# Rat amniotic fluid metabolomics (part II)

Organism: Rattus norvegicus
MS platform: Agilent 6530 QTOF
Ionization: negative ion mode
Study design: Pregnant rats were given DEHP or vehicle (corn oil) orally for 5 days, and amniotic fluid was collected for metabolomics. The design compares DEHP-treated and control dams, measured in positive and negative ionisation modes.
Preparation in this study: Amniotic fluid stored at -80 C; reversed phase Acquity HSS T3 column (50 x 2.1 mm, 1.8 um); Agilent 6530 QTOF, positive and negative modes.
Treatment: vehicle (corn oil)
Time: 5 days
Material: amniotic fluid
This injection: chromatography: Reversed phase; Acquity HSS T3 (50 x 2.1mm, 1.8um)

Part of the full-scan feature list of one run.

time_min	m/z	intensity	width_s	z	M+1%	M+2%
12.93	248.961	2.1e3	66	-	-	-
12.95	256.956	8.3e2	7	-	-	-
12.97	225.064	9.7e2	20	-	-	-
12.98	197.022	9.0e2	22	-	-	-
12.99	331.154	1.4e3	5	-	-	-
13.00	255.232	9.3e2	47	-	-	-
13.01	201.114	1.3e3	5	-	-	-
13.01	255.821	1.2e3	23	-	-	-
13.03	372.900	1.2e3	33	-	-	-
13.04	313.119	8.8e2	4	-	-	-
13.05	269.047	8.6e2	6	-	-	-
13.06	269.176	1.0e3	4	-	-	-
13.06	146.938	1.1e3	4	-	-	-
13.08	585.211	1.0e3	8	-	-	-
13.08	255.825	9.9e2	5	-	-	-
13.09	575.180	2.2e3	7	-	-	-
13.09	587.205	8.2e2	3	-	-	-
13.10	146.941	9.0e2	4	-	-	-
13.11	300.906	8.8e2	4	-	-	-
13.11	159.102	8.7e2	4	-	-	-
13.11	577.178	1.8e3	8	1	33	-
13.13	190.931	1.6e3	5	-	-	-
13.13	306.923	9.4e2	38	-	-	-
13.14	146.937	1.0e3	5	-	-	-
13.14	238.932	9.4e2	17	-	-	-
13.16	215.869	1.2e3	53	-	-	-
13.16	230.955	1.0e3	39	-	-	-
13.16	225.063	1.0e3	5	-	-	-
13.17	209.118	1.3e3	5	-	-	-
13.17	255.822	1.0e3	18	-	-	-
13.20	256.952	1.1e3	17	-	-	-
13.21	503.139	8.8e2	5	-	-	-
13.21	190.935	1.4e3	6	-	-	-
13.21	146.939	1.1e3	11	-	-	-
13.22	224.564	8.7e2	17	-	-	-
13.24	372.903	9.9e2	11	-	-	-
13.25	188.952	9.7e2	5	-	-	-
13.26	248.962	1.7e3	5	-	-	-
13.26	368.889	9.4e2	56	-	-	-
13.26	238.078	8.3e2	4	-	-	-
